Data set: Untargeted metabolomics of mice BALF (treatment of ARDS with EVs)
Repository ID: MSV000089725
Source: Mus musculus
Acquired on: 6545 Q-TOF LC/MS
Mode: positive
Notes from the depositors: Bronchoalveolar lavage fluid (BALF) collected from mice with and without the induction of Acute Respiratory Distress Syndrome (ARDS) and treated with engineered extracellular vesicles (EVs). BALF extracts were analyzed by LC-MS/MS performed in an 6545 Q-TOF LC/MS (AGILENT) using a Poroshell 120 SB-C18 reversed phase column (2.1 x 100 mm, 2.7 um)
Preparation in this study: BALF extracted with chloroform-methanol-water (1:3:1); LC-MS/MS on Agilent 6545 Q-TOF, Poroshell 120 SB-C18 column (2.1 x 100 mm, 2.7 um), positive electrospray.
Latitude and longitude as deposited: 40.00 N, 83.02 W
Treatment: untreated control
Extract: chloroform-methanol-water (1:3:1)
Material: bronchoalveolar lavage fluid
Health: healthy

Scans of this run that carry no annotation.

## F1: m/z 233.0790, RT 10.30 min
77.8743 [3]; 84.9598 [74]; 100.9934 [66]; 102.0524 [19]; 136.9304 [100]; 196.8572 [29]

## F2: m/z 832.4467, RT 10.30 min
746.5198 [6]; 790.5831 [6]; 813.7999 [6]; 819.0879 [6]; 829.8512 [6]; 829.9915 [7]; 830.1252 [6]; 830.3309 [6];
830.7728 [7]; 832.4566 [100]

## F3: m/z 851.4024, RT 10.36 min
198.1149 [10]; 842.1016 [11]; 842.9908 [11]; 846.5543 [14]; 846.7070 [11]; 847.8289 [15]; 848.5414 [11]; 849.3506 [11];
849.8664 [12]; 851.4104 [100]

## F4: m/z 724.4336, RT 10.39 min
679.1468 [5]; 680.9321 [5]; 713.9921 [5]; 716.7867 [5]; 721.0523 [5]; 721.2940 [6]; 721.5880 [6]; 722.4686 [5];
722.6160 [10]; 724.4333 [100]

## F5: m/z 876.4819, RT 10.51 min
791.0366 [7]; 825.2194 [7]; 837.5482 [7]; 845.9211 [7]; 859.6387 [7]; 869.5118 [7]; 869.9004 [7]; 874.0583 [9];
874.9426 [12]; 876.4819 [100]

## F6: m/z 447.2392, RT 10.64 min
276.1568 [1]; 338.1171 [1]; 439.2558 [5]; 439.7505 [1]; 447.2389 [100]

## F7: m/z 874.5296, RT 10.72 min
669.0880 [50]; 842.1819 [51]; 855.0814 [51]; 863.4417 [51]; 863.9025 [50]; 868.4509 [89]; 870.4892 [100]; 871.7776 [73];
872.2261 [57]; 872.5780 [55]

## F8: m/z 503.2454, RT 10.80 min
233.0725 [12]; 259.0866 [5]; 277.0952 [11]; 370.1779 [7]; 427.2039 [5]; 436.2114 [6]; 458.2267 [26]; 458.7263 [15];
480.2409 [100]; 480.7428 [36]

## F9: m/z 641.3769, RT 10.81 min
607.6205 [5]; 636.8709 [9]; 638.5897 [5]; 638.6553 [5]; 638.9426 [9]; 639.4866 [5]; 639.6001 [9]; 639.6545 [12];
639.8767 [6]; 641.3742 [100]

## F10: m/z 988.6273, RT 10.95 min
788.3146 [6]; 880.9739 [6]; 966.8513 [6]; 970.4829 [6]; 983.1758 [6]; 983.4344 [6]; 983.5627 [6]; 984.0453 [6];
986.0612 [9]; 988.6284 [100]

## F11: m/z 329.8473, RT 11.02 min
129.0365 [5]; 146.0952 [10]; 156.1268 [1]; 219.0753 [3]; 221.1034 [3]; 285.1880 [4]; 322.7261 [2]; 324.0468 [4];
328.0518 [1]; 329.8467 [100]

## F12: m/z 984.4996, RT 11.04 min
909.2029 [53]; 939.3102 [53]; 979.5901 [63]; 981.5287 [63]; 982.0920 [62]; 982.1562 [78]; 982.2563 [70]; 982.5851 [86];
982.6292 [90]; 982.9517 [100]

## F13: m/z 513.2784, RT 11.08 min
177.1121 [1]; 232.1313 [1]; 284.1404 [1]; 417.2713 [1]; 505.2940 [3]; 513.2783 [100]

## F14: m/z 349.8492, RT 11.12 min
79.0560 [13]; 89.0610 [56]; 152.0592 [14]; 166.0948 [18]; 178.1184 [16]; 209.1648 [12]; 245.1820 [15]; 262.1345 [30];
306.1450 [16]; 349.8483 [100]

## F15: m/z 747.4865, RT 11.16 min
681.2073 [8]; 742.5381 [8]; 743.7675 [15]; 743.9570 [9]; 745.5610 [22]; 745.6485 [10]; 745.6978 [10]; 745.7532 [9];
745.7808 [8]; 747.4880 [100]

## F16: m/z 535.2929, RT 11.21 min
133.0876 [1]; 232.1245 [1]; 254.0016 [1]; 305.1552 [1]; 306.1625 [1]; 438.7446 [1]; 513.2873 [1]; 523.3295 [1];
535.2926 [100]

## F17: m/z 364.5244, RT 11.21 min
89.0615 [100]; 133.0847 [73]; 183.0763 [44]; 189.0429 [41]; 205.0916 [64]; 218.0987 [54]; 303.1087 [89]; 315.1613 [40];
348.1587 [36]; 349.8517 [99]

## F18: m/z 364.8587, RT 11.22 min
89.0612 [15]; 133.0828 [12]; 144.0753 [17]; 233.0727 [20]; 240.1140 [11]; 249.1200 [11]; 262.1251 [12]; 284.1374 [24];
349.8569 [11]; 364.8592 [100]

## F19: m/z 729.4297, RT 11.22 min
664.2724 [5]; 712.2507 [5]; 714.7449 [5]; 722.3790 [9]; 722.7935 [5]; 725.1537 [6]; 726.3434 [5]; 726.5638 [5];
727.0592 [5]; 729.4257 [100]

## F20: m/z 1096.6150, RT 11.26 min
885.6147 [6]; 923.3322 [6]; 1080.2312 [6]; 1093.1093 [7]; 1093.9849 [7]; 1094.4425 [9]; 1094.5686 [8]; 1094.8896 [13];
1095.0216 [14]; 1096.6106 [100]

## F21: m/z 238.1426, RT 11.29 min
119.0509 [78]; 175.0032 [100]; 188.0127 [100]; 203.0925 [61]

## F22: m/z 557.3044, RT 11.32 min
133.0877 [1]; 177.1150 [1]; 218.0981 [2]; 394.2094 [1]; 527.3021 [1]; 535.0970 [1]; 549.3152 [3]; 549.8164 [1];
557.3040 [100]

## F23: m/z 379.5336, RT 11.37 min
89.0608 [100]; 132.0589 [33]; 259.1153 [34]; 277.0952 [49]; 284.1375 [43]; 321.1208 [34]; 325.9101 [42]; 364.8585 [33];
365.1476 [54]; 366.1484 [41]

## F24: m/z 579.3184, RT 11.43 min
133.0863 [2]; 254.1468 [1]; 577.4355 [2]; 579.3187 [100]

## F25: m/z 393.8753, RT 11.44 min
336.3847 [1]; 373.8971 [1]; 376.3314 [1]; 389.2130 [1]; 393.8754 [100]

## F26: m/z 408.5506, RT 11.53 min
67.0165 [25]; 80.0525 [20]; 89.0599 [66]; 133.0852 [48]; 218.1011 [36]; 277.0954 [26]; 364.8574 [20]; 379.1932 [30];
393.8751 [100]; 394.2090 [36]

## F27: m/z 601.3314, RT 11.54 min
144.0762 [1]; 210.1179 [1]; 240.1116 [1]; 298.1693 [1]; 309.1902 [1]; 488.5700 [1]; 573.4693 [1]; 593.3376 [1];
593.8608 [1]; 601.3316 [100]

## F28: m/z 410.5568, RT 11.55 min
87.0424 [35]; 89.0594 [100]; 111.0404 [66]; 119.0540 [51]; 133.0878 [52]; 154.0712 [28]; 177.0819 [47]; 263.1142 [47];
265.1085 [56]; 327.1137 [49]

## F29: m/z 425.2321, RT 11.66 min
90.0665 [1]; 213.1013 [1]; 222.1108 [2]; 410.2317 [2]; 414.2651 [2]; 418.2294 [1]; 418.8938 [2]; 419.2339 [1];
425.2330 [100]

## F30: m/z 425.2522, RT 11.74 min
80.0528 [1]; 89.0581 [2]; 133.0863 [1]; 168.1034 [1]; 199.1160 [1]; 210.1158 [1]; 221.1372 [1]; 257.8134 [1];
298.1685 [1]; 425.2520 [100]

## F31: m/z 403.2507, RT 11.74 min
89.0578 [3]; 133.0862 [4]; 177.1102 [4]; 199.1247 [3]; 221.1382 [18]; 243.1536 [12]; 265.1662 [7]; 287.1789 [3];
309.1913 [4]; 403.2502 [100]

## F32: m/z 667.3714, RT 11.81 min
189.0397 [1]; 284.1469 [1]; 496.2715 [2]; 608.5809 [1]; 637.3768 [1]; 637.8672 [2]; 658.9141 [1]; 664.1573 [2];
665.5595 [2]; 667.3701 [100]

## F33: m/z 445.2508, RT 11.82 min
87.0411 [11]; 89.0610 [100]; 102.0677 [15]; 130.0456 [8]; 131.0610 [82]; 133.0870 [39]; 174.0760 [19]; 175.0851 [6];
196.0859 [18]; 240.1114 [8]

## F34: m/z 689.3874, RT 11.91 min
133.0872 [1]; 177.1118 [1]; 265.1644 [1]; 306.1589 [1]; 536.0729 [1]; 653.9731 [1]; 659.3785 [1]; 681.3963 [1];
683.6838 [2]; 689.3838 [100]

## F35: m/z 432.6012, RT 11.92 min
89.0577 [23]; 133.0869 [29]; 155.0981 [20]; 177.1135 [51]; 199.1243 [37]; 221.1371 [26]; 243.1517 [100]; 265.1622 [42];
287.1761 [31]; 396.2273 [16]

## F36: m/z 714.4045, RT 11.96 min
708.6275 [1]; 711.8510 [1]; 714.4058 [100]

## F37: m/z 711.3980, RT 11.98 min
488.0361 [2]; 667.8717 [2]; 686.1250 [2]; 703.0635 [2]; 707.6617 [2]; 707.9648 [2]; 708.3301 [2]; 708.7007 [2];
709.4641 [3]; 711.3965 [100]

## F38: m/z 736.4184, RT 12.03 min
704.4091 [1]; 736.4175 [100]

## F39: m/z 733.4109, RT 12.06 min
133.0868 [1]; 177.1061 [1]; 284.1429 [1]; 566.1114 [1]; 630.7168 [1]; 722.6050 [2]; 730.0333 [2]; 730.3091 [2];
730.4604 [2]; 733.4100 [100]

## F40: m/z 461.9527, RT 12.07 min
80.0531 [1]; 89.0604 [2]; 133.0848 [2]; 155.1002 [1]; 177.1133 [4]; 199.1259 [3]; 221.1412 [3]; 243.1531 [6];
287.1768 [2]; 461.9523 [100]

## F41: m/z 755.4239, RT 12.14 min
133.0831 [1]; 543.9838 [1]; 610.7202 [1]; 725.4245 [1]; 725.9335 [1]; 726.4256 [1]; 734.4116 [1]; 752.2333 [2];
753.5358 [2]; 755.4238 [100]

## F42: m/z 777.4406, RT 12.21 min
89.0606 [2]; 221.1384 [1]; 284.1485 [1]; 699.3173 [1]; 747.4381 [2]; 747.9465 [2]; 763.0109 [1]; 769.4470 [1];
774.8638 [2]; 777.4365 [100]

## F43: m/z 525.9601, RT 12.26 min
133.0872 [2]; 221.1392 [3]; 243.1507 [7]; 265.1645 [4]; 432.2777 [2]; 505.9803 [8]; 506.3094 [4]; 520.6527 [31];
520.9902 [10]; 525.9554 [100]

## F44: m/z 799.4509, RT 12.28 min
398.8459 [1]; 561.3052 [1]; 613.3466 [1]; 696.4543 [1]; 769.4546 [3]; 774.4866 [2]; 774.5645 [1]; 791.4631 [1];
796.4581 [2]; 799.4490 [100]

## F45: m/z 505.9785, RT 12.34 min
133.0856 [4]; 177.1132 [5]; 199.1259 [2]; 221.1397 [3]; 243.1533 [11]; 265.1656 [2]; 287.1804 [3]; 309.1929 [2];
491.8578 [2]; 505.9780 [100]

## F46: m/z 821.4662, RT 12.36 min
73.0640 [1]; 87.0418 [1]; 89.0587 [1]; 516.8709 [1]; 741.8425 [1]; 778.4187 [1]; 781.9750 [1]; 786.4812 [2];
791.4727 [1]; 821.4621 [100]

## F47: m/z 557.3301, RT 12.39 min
89.0594 [1]; 124.0814 [1]; 166.0903 [1]; 177.1140 [1]; 232.1290 [1]; 550.3156 [1]; 551.6208 [1]; 557.3311 [100]

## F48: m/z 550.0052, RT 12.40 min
89.0585 [1]; 133.0874 [2]; 177.1144 [1]; 199.1260 [2]; 221.1392 [2]; 243.1515 [1]; 265.1654 [4]; 309.6961 [1];
485.2965 [1]; 550.0059 [100]

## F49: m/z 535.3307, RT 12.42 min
89.0598 [2]; 133.0858 [2]; 155.1012 [1]; 177.1135 [2]; 199.1260 [2]; 221.1399 [2]; 243.1542 [2]; 265.1656 [3];
309.1929 [1]; 535.3295 [100]

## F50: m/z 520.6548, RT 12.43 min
89.0598 [4]; 133.0860 [2]; 177.1147 [3]; 243.1545 [4]; 265.1650 [5]; 287.1748 [3]; 309.1954 [4]; 351.0096 [2];
353.7284 [2]; 520.6550 [100]

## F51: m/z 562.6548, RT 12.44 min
89.0569 [2]; 133.0854 [2]; 210.1154 [1]; 234.1197 [1]; 295.6865 [2]; 321.8408 [1]; 351.1893 [2]; 542.6605 [2];
559.4692 [2]; 562.6534 [100]

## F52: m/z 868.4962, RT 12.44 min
852.0404 [1]; 853.4919 [1]; 866.1571 [1]; 866.2586 [1]; 868.4954 [100]

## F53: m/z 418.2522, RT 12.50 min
133.0858 [8]; 177.1118 [4]; 243.1513 [8]; 257.8182 [4]; 276.1521 [3]; 280.1774 [3]; 302.1773 [3]; 345.8695 [3];
413.2565 [6]; 418.2507 [100]

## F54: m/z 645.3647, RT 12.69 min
89.0610 [1]; 177.0832 [2]; 615.7788 [1]; 627.9442 [2]; 628.0483 [2]; 630.0230 [1]; 639.0302 [1]; 641.6653 [2];
642.3099 [2]; 645.3642 [100]

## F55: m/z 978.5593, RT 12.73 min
977.6373 [1]; 978.0740 [3]; 978.3011 [1]; 978.5630 [100]

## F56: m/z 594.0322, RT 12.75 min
133.0845 [2]; 177.1130 [2]; 199.1231 [2]; 243.1519 [2]; 265.1638 [3]; 279.8423 [3]; 309.1930 [2]; 471.2882 [2];
507.3093 [2]; 594.0318 [100]

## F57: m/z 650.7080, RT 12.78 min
133.0902 [2]; 221.1415 [2]; 483.2642 [2]; 630.7014 [2]; 631.3790 [2]; 636.7034 [2]; 646.4211 [2]; 648.2203 [2];
648.4271 [2]; 650.7072 [100]

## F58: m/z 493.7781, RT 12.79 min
133.0843 [4]; 269.7982 [3]; 474.9915 [3]; 479.0431 [4]; 488.7928 [4]; 489.8026 [17]; 489.8562 [4]; 490.0549 [34];
490.3013 [6]; 493.7799 [100]

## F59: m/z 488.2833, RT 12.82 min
177.1142 [7]; 219.1115 [5]; 221.1173 [3]; 221.1382 [5]; 366.1965 [4]; 414.3411 [5]; 438.7312 [4]; 483.3039 [4];
484.5472 [5]; 488.2809 [100]

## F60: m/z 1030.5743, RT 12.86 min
946.0952 [2]; 995.0488 [1]; 998.5589 [1]; 1018.0524 [1]; 1019.4960 [1]; 1020.0517 [1]; 1026.3767 [1]; 1028.0287 [1];
1028.7001 [2]; 1030.5762 [100]

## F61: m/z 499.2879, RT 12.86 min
133.0876 [3]; 146.0927 [2]; 155.0983 [3]; 199.1233 [3]; 309.1896 [3]; 411.8973 [3]; 490.7786 [2]; 495.2865 [2];
495.7853 [3]; 499.2864 [100]

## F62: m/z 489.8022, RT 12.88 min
89.0605 [4]; 133.0840 [2]; 177.1090 [2]; 190.1221 [3]; 221.1403 [3]; 243.1512 [4]; 265.1672 [2]; 279.8385 [3];
287.1744 [2]; 489.8021 [100]

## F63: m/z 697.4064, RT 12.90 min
67.0160 [2]; 89.0594 [4]; 133.0849 [2]; 177.1135 [2]; 265.1425 [2]; 694.0836 [2]; 694.1542 [2]; 695.2769 [2];
695.6647 [2]; 697.4058 [100]

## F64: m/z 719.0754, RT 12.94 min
515.7913 [1]; 654.3559 [1]; 665.6830 [1]; 694.5364 [1]; 703.8974 [1]; 704.0592 [1]; 704.3959 [1]; 706.6888 [1];
709.3288 [1]; 719.0762 [100]

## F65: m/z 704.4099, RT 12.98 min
89.0620 [1]; 133.0875 [1]; 331.1714 [1]; 430.2513 [1]; 479.2672 [1]; 677.8423 [1]; 692.6030 [2]; 701.8006 [2];
701.9250 [2]; 704.4078 [100]

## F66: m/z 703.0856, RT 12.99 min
89.0611 [2]; 133.0869 [3]; 166.0876 [3]; 188.1028 [2]; 254.1454 [2]; 668.7427 [2]; 691.7776 [2]; 699.7468 [2];
700.3190 [2]; 703.0857 [100]

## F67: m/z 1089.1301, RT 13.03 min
209.9996 [1]; 632.3681 [1]; 998.3052 [1]; 1086.0336 [1]; 1089.1315 [100]

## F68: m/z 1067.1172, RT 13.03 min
828.4902 [1]; 1067.1177 [100]

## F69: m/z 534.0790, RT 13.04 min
89.0592 [2]; 102.0706 [3]; 221.1377 [4]; 243.1533 [2]; 287.1774 [2]; 353.2197 [1]; 397.2362 [1]; 441.5145 [2];
500.2950 [2]; 534.0798 [100]

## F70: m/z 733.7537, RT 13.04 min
276.1529 [1]; 666.5726 [1]; 673.1031 [1]; 684.3882 [1]; 718.6729 [1]; 726.8945 [1]; 728.1259 [1]; 733.7531 [100]

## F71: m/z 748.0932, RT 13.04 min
118.0922 [1]; 610.8327 [1]; 685.8917 [1]; 715.4125 [2]; 733.9115 [1]; 741.5260 [1]; 743.9859 [1]; 745.1090 [1];
746.2832 [2]; 748.0930 [100]

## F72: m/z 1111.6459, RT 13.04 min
980.4226 [2]; 1099.7437 [1]; 1100.1274 [2]; 1104.9247 [2]; 1109.7882 [1]; 1111.6469 [100]

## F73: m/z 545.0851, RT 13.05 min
89.0599 [3]; 133.0863 [3]; 177.1103 [3]; 221.1420 [4]; 265.1685 [4]; 294.8512 [2]; 397.2463 [2]; 441.2702 [2];
521.3168 [2]; 545.0825 [100]

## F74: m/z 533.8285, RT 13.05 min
89.0602 [3]; 133.0883 [3]; 146.0933 [2]; 155.1007 [3]; 177.1125 [5]; 221.1395 [4]; 265.1669 [3]; 298.9822 [2];
456.2806 [2]; 533.8284 [100]

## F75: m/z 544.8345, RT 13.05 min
124.0814 [3]; 133.0873 [3]; 221.1413 [3]; 243.1492 [2]; 265.1656 [3]; 309.1910 [2]; 323.8597 [2]; 397.2445 [2];
518.3176 [2]; 544.8317 [100]

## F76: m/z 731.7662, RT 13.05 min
89.0598 [2]; 580.3583 [2]; 605.7977 [1]; 698.3409 [2]; 711.4236 [2]; 712.4188 [1]; 718.4229 [2]; 726.0984 [1];
728.4225 [2]; 731.7659 [100]

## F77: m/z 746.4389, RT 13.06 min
73.0645 [1]; 133.0867 [2]; 177.1115 [3]; 669.7126 [1]; 726.7705 [2]; 736.1317 [2]; 740.7603 [2]; 743.1802 [2];
743.4924 [2]; 746.4394 [100]

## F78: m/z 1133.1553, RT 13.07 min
1131.0269 [1]; 1131.4060 [1]; 1133.1559 [100]

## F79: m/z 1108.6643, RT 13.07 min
89.0560 [1]; 965.6016 [1]; 1081.2695 [2]; 1096.6611 [1]; 1106.5243 [2]; 1106.8293 [2]; 1106.9557 [3]; 1107.0742 [1];
1108.6650 [100]

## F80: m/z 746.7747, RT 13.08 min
188.1048 [2]; 254.1455 [1]; 530.3021 [2]; 740.0588 [2]; 740.7841 [1]; 743.9157 [1]; 744.3636 [2]; 744.7667 [4];
744.9903 [2]; 746.7742 [100]

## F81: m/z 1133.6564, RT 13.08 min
1005.0923 [1]; 1079.9294 [1]; 1133.6565 [100]

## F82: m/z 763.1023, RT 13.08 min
607.5212 [1]; 747.0574 [1]; 747.4194 [1]; 748.0997 [1]; 748.5048 [1]; 749.2122 [1]; 756.6497 [1]; 759.1475 [1];
759.6729 [1]; 763.1016 [100]

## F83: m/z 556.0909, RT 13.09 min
89.0597 [3]; 102.0669 [2]; 133.0869 [3]; 243.1545 [3]; 251.9164 [2]; 302.1796 [2]; 309.1943 [3]; 397.2473 [3];
545.0474 [2]; 556.0890 [100]

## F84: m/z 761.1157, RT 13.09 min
134.0886 [2]; 640.3821 [2]; 687.3620 [1]; 690.4219 [2]; 726.9679 [2]; 740.7680 [3]; 757.1166 [2]; 759.0037 [2];
759.3242 [2]; 761.1151 [100]

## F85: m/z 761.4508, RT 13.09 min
279.8094 [1]; 657.7292 [2]; 691.6824 [2]; 755.0972 [2]; 755.4363 [2]; 755.7640 [3]; 758.6583 [2]; 758.8374 [2];
759.5403 [2]; 761.4507 [100]

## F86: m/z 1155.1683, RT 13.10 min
991.7698 [1]; 1036.4211 [2]; 1039.1191 [1]; 1109.7584 [1]; 1155.1669 [100]

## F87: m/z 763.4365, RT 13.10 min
177.1105 [3]; 476.1105 [2]; 540.3911 [1]; 666.8887 [2]; 730.2997 [2]; 751.9167 [2]; 756.7643 [2]; 757.1060 [1];
761.7639 [2]; 763.4378 [100]

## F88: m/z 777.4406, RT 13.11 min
633.3630 [1]; 662.8970 [1]; 770.2014 [1]; 770.8415 [1]; 771.7426 [1]; 772.0436 [1]; 773.0690 [1]; 775.6849 [1];
775.8480 [1]; 777.4434 [100]

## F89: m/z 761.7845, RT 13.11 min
73.0638 [4]; 276.1568 [2]; 690.5329 [2]; 694.0098 [2]; 709.9326 [2]; 712.5714 [2]; 752.0388 [2]; 755.2704 [3];
758.2951 [2]; 761.7826 [100]

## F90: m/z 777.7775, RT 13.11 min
566.2517 [1]; 641.5530 [1]; 700.7944 [2]; 711.1992 [2]; 746.6149 [2]; 762.7526 [1]; 771.0443 [2]; 774.5875 [2];
775.9321 [2]; 777.7778 [100]

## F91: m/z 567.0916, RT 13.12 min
89.0594 [4]; 124.0803 [2]; 133.0876 [3]; 199.1228 [2]; 221.1367 [2]; 243.1549 [2]; 364.7061 [2]; 370.0628 [2];
484.2804 [2]; 567.0914 [100]

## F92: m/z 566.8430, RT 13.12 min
133.0859 [2]; 177.1156 [3]; 221.1346 [2]; 323.8735 [3]; 367.8960 [2]; 530.3292 [3]; 543.2862 [2]; 556.0823 [2];
562.8763 [2]; 566.8418 [100]

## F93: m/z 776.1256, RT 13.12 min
734.4731 [2]; 761.3854 [2]; 770.1138 [2]; 772.8937 [2]; 773.5822 [3]; 773.7515 [2]; 773.8869 [2]; 774.3428 [2];
774.4540 [2]; 776.1252 [100]

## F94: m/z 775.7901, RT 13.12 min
133.0854 [1]; 177.1093 [1]; 727.7778 [2]; 732.2021 [2]; 755.4172 [1]; 770.4419 [1]; 770.8491 [2]; 773.2789 [2];
773.3448 [1]; 775.7890 [100]

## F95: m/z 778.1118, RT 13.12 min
111.0779 [1]; 680.4865 [1]; 687.2761 [1]; 723.7664 [2]; 754.3642 [2]; 770.3210 [2]; 773.8990 [2]; 775.7258 [2];
776.2798 [1]; 778.1116 [100]

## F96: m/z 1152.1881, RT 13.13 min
133.0831 [1]; 646.7552 [2]; 979.4396 [1]; 1068.6528 [1]; 1100.1444 [1]; 1124.9910 [1]; 1143.6631 [1]; 1150.0311 [2];
1152.1864 [100]

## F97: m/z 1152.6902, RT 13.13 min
117.0907 [1]; 627.3593 [1]; 942.6979 [2]; 997.3282 [1]; 1067.2538 [1]; 1111.6418 [2]; 1134.2048 [1]; 1144.1670 [2];
1146.7449 [1]; 1152.6882 [100]

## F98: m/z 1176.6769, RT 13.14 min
133.0869 [1]; 876.3697 [2]; 1140.4581 [1]; 1170.7115 [1]; 1174.0222 [2]; 1174.1553 [2]; 1175.0941 [2]; 1176.6786 [100]

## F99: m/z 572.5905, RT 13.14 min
124.0810 [2]; 144.0751 [2]; 221.1377 [2]; 265.1674 [3]; 302.1842 [2]; 551.3204 [2]; 561.3207 [2]; 568.6193 [2];
568.7393 [3]; 572.5897 [100]

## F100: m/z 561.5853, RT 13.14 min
102.0689 [4]; 177.1136 [2]; 210.1137 [2]; 221.1388 [7]; 222.1460 [2]; 243.1540 [3]; 265.1649 [2]; 301.8389 [4];
549.3276 [2]; 561.5826 [100]
